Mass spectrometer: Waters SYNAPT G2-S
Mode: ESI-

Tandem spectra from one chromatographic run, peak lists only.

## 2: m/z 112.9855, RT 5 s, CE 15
# mz	abundance
99.926	1000

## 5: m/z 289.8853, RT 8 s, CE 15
# mz	abundance
78.958	107
127.958	141
147.893	587
155.951	221
155.956	46
191.863	90
207.858	113
209.878	143
209.883	100
223.778	192
225.870	220
226.876	102
227.851	802
227.885	503
228.132	158
229.856	113
243.865	147
244.885	79
245.858	1000
247.838	85
247.862	85
275.852	198
275.896	107

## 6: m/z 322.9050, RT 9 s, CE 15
# mz	abundance
78.958	131
118.942	424
136.924	177
142.938	161
142.943	225
144.934	177
149.904	139
151.929	524
168.050	501
183.006	331
183.014	444
186.859	424
186.930	675
186.936	174
186.945	154
188.928	363
212.857	131
225.870	208
236.893	278
242.807	116
243.831	185
244.844	139
254.854	1000
256.912	116
261.840	123
286.841	201
305.756	170

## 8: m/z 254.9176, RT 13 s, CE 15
# mz	abundance
75.963	98
118.944	89
119.944	89
120.955	89
129.906	112
131.897	89
135.045	195
136.949	89
148.910	101
149.909	1000
151.923	245
151.927	110
165.906	89
182.956	361
186.827	112
186.930	775
186.942	166
187.071	160
187.145	219
204.871	189
208.866	83
218.885	195
237.895	609

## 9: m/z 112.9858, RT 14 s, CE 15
# mz	abundance
97.932	339
99.925	1000

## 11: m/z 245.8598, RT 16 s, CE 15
# mz	abundance
135.912	518
135.916	309
136.921	325
136.935	172
137.044	217
138.933	316
147.893	163
152.913	188
152.919	1000
154.920	207
164.897	136
166.868	235
167.883	280
180.913	344
185.882	190
200.882	172
210.862	154
226.878	136
233.152	371

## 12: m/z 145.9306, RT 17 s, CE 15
# mz	abundance
121.028	1000

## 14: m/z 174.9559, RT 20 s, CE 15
# mz	abundance
118.967	1000

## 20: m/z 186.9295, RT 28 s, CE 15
# mz	abundance
109.030	473
110.894	500
119.944	1000
142.888	395
148.900	474

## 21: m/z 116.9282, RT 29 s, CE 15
# mz	abundance
99.925	1000
116.925	167

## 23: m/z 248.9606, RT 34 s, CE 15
# mz	abundance
114.972	266
116.950	423
120.945	298
126.954	466
126.958	380
127.959	266
134.978	674
136.938	705
137.948	423
143.936	439
144.940	235
144.950	282
158.971	392
160.925	1000
162.942	799
164.940	737
176.925	470
186.941	298
206.928	424
206.935	334
209.163	282

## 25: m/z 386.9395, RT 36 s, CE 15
# mz	abundance
70.999	198
71.999	32
86.994	34
114.989	928
115.990	146
116.986	126
130.983	55
158.978	1000
159.980	121
160.977	100
198.957	41
272.959	281
273.960	99
274.957	99

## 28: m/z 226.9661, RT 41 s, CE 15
# mz	abundance
72.993	602
92.929	318
135.914	248
136.931	205
154.908	1000
154.917	285
154.927	341
155.908	182
156.903	886
156.941	170
157.900	352
157.956	170
157.993	273
158.979	341
165.992	852
170.884	303
170.889	788

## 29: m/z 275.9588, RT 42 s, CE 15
# mz	abundance
96.970	833
102.946	444
102.956	629
105.036	610
115.001	407
118.930	463
118.943	259
127.042	426
138.925	444
142.968	519
143.972	296
145.100	990
153.029	389
167.093	315
181.045	315
195.052	1000
203.141	333
204.974	963
258.857	407

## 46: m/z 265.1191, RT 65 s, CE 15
# mz	abundance
72.046	87
79.956	169
80.964	109
94.029	1000
95.032	101
95.049	151
96.958	132
97.039	137
112.050	57
112.055	162
116.928	119
117.024	123
121.031	260
122.033	302
122.975	87
123.040	81
124.006	164
129.019	256
135.030	475
145.048	215
150.033	361
151.035	311
160.883	73
163.059	101
166.061	187
167.036	109
185.047	160
195.078	82
209.102	101
218.046	114
221.976	146
265.120	78

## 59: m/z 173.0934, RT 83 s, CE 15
# mz	abundance
97.113	1000

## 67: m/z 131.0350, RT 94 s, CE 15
# mz	abundance
59.849	630
72.547	630
88.048	841
118.628	1000

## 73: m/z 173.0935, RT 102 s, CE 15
# mz	abundance
108.042	1000
127.038	625

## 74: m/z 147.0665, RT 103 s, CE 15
# mz	abundance
60.512	607
63.523	607
107.032	607
128.036	714
138.030	1000

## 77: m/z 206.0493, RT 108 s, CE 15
# mz	abundance
79.956	400
79.960	706
97.028	333
101.007	222
105.033	347
121.029	431
124.010	306
124.041	319
125.024	1000
127.007	389
129.000	236
134.035	306
136.018	278
145.032	236
161.042	375
164.964	208
184.039	431

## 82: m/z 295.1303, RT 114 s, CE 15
# mz	abundance
109.017	103
123.033	69
124.007	211
124.040	1000
125.039	50
171.112	33
199.976	30
213.125	68
219.006	53
253.120	60
257.115	59
295.130	48

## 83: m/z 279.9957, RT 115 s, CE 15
# mz	abundance
79.957	223
89.038	82
98.956	104
108.021	168
110.024	158
118.943	143
120.047	141
124.008	331
126.056	112
133.105	82
134.037	266
135.045	380
136.052	494
152.002	153
152.918	86
155.012	91
156.071	72
157.025	117
157.054	160
159.041	116
160.040	398
173.048	80
174.056	100
175.038	121
185.023	538
199.051	106
200.003	119
200.009	82
203.033	1000
210.971	149
215.003	102
216.006	245
239.001	274
242.124	115
245.013	98
264.977	98

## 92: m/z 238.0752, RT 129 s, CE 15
# mz	abundance
79.958	316
88.932	77
97.030	67
109.041	182
111.044	77
119.051	263
120.044	61
121.028	166
122.069	61
124.005	134
127.043	150
131.048	97
132.043	203
137.092	65
138.928	77
147.031	170
150.018	65
150.093	81
151.888	61
157.052	162
157.067	126
158.060	65
159.012	203
160.040	498
161.027	223
161.048	300
162.033	97
162.056	89
163.041	1000
193.064	77
199.055	146
208.806	85
210.070	77
212.084	109
230.995	130
236.045	89

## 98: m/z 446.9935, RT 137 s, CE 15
# mz	abundance
79.957	54
80.965	53
132.046	73
167.035	34
212.002	1000
213.005	96
213.998	54
273.077	41

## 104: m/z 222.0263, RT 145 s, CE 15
# mz	abundance
77.039	209
96.960	250
97.957	59
106.982	66
119.050	55
124.010	66
133.065	1000
134.068	106
137.098	183
138.056	187
141.017	99
149.024	70
151.077	66
153.055	51
156.103	55
158.037	70
158.117	110
159.047	55
175.042	70
179.065	95
179.107	62
195.042	59
196.921	55

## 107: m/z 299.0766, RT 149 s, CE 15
# mz	abundance
96.961	210
102.054	161
105.954	152
119.049	161
121.029	263
123.048	285
124.007	580
128.034	227
129.036	178
130.088	196
133.033	143
145.033	263
149.998	236
152.919	303
154.892	187
158.037	174
161.027	232
164.998	201
165.044	183
172.017	147
174.033	254
175.073	272
177.054	580
199.095	219
205.069	156
208.037	165
212.953	214
219.061	174
221.013	174
221.046	731
222.024	187
225.128	219
240.828	161
254.856	1000
256.938	169
283.113	147

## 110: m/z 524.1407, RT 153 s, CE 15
# mz	abundance
85.030	64
96.960	243
118.944	44
151.003	47
162.025	36
167.883	44
175.040	51
194.948	36
229.143	46
247.841	53
260.870	38
269.045	1000
270.048	149
271.062	506
322.135	40
349.000	164
351.015	88
354.133	36
389.773	51
403.196	50
405.201	62
405.211	114
406.215	42
447.095	51
459.184	52
462.203	34
524.145	69

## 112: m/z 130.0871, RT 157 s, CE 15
# mz	abundance
69.034	917
101.665	1000

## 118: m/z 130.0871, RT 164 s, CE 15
# mz	abundance
77.096	357
77.509	1000
78.528	828

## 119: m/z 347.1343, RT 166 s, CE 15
# mz	abundance
96.960	283
98.958	171
106.980	156
107.052	203
109.030	171
119.050	227
124.008	247
137.025	183
140.999	219
151.002	171
161.888	191
163.887	159
165.019	292
167.047	179
168.888	175
170.889	260
171.106	164
173.115	324
177.026	291
178.912	187
181.016	147
186.124	151
188.035	151
199.037	267
211.038	199
212.037	187
239.034	243
240.040	239
241.051	195
269.039	323
269.046	553
271.061	1000
278.847	207
290.692	235
306.138	287
347.136	184

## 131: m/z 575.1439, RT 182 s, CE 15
# mz	abundance
73.029	194
80.965	171
96.961	1000
151.040	189
159.030	246
162.017	200
172.102	297
189.057	280
192.063	194
193.946	177
216.912	851
232.862	303
238.888	188
260.887	234
267.124	223
268.136	200
270.829	227
272.830	217
281.181	303
297.075	292
299.702	217
323.125	292
335.034	194
341.077	194
357.138	177
358.838	640
371.111	219
380.171	456
380.180	180
401.078	189
401.120	292
443.229	206
455.098	394
469.354	280
495.181	314
554.691	229

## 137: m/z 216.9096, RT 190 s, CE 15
# mz	abundance
79.957	114
95.953	85
96.960	1000
98.956	147
99.080	44
99.925	31
102.018	63
123.009	78
124.017	121
127.078	32
137.023	38
137.063	31
139.039	101
139.117	32
176.028	73
199.847	32
201.112	38

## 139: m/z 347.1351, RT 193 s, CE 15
# mz	abundance
96.960	84
137.026	30
171.103	177
197.061	36
240.040	47
241.050	33
269.046	1000
270.049	101

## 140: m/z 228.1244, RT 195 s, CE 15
# mz	abundance
96.960	209
105.034	221
106.979	221
107.050	1000
115.055	372
121.031	395
136.016	233
148.039	370
149.045	186
149.059	198
150.070	523
152.046	221
168.038	465
185.116	174

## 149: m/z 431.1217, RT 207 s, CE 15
# mz	abundance
85.028	47
113.025	89
204.068	33
253.050	44
387.202	1000
388.203	156

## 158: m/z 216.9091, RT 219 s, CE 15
# mz	abundance
79.958	37
96.960	1000
98.957	116
99.924	35
110.030	42
115.922	56
116.932	67
117.934	104
123.999	260
124.015	127
124.019	64
136.939	42
137.059	148
139.023	193
139.913	37
143.016	75
161.058	67
162.067	58
166.865	81
199.132	37
199.852	274
201.832	137
203.058	44

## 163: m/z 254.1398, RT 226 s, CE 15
# mz	abundance
74.024	886
79.964	133
117.033	474
118.944	393
130.088	130
132.022	311
133.032	143
143.053	189
147.043	163
151.888	178
151.912	178
159.144	159
161.043	163
165.055	137
168.855	174
172.077	682
173.080	333
174.083	241
183.046	170
185.061	170
195.045	1000
196.049	252
197.062	189
208.049	233
209.061	278
209.079	148
210.026	270
219.860	148
223.037	338
223.042	762
224.047	587
224.053	190
225.024	170
225.052	163
252.044	352
254.141	259

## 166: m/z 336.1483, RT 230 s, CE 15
# mz	abundance
79.958	239
80.963	50
93.971	48
94.029	43
96.960	447
99.076	37
106.981	33
109.029	37
119.050	116
121.027	32
124.007	737
125.012	100
126.004	58
135.044	56
137.024	320
149.025	76
195.946	31
197.057	32
206.046	41
216.907	202
217.908	32
223.096	31
252.034	37
253.051	323
254.057	39
255.055	146
255.065	32
255.089	31
257.082	227
258.084	59
268.061	75
290.104	51
290.116	38
301.787	35
304.784	51
336.148	1000

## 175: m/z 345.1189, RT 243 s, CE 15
# mz	abundance
80.966	45
85.029	54
96.959	48
108.044	46
124.008	1000
160.022	38
167.884	86
169.063	45
173.062	34
185.059	62
196.055	52
224.049	49
237.125	44
239.029	33
247.839	88
254.856	64
267.069	42
268.039	47
269.046	961
279.133	33
280.818	40
316.117	53

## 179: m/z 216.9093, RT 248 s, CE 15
# mz	abundance
79.956	57
96.960	1000
98.954	40
115.920	67
116.927	92
124.013	34
124.016	58
137.061	894
138.062	177
139.035	37
145.086	67
152.894	87
156.940	60
166.864	37
167.946	35
183.870	57
200.861	37
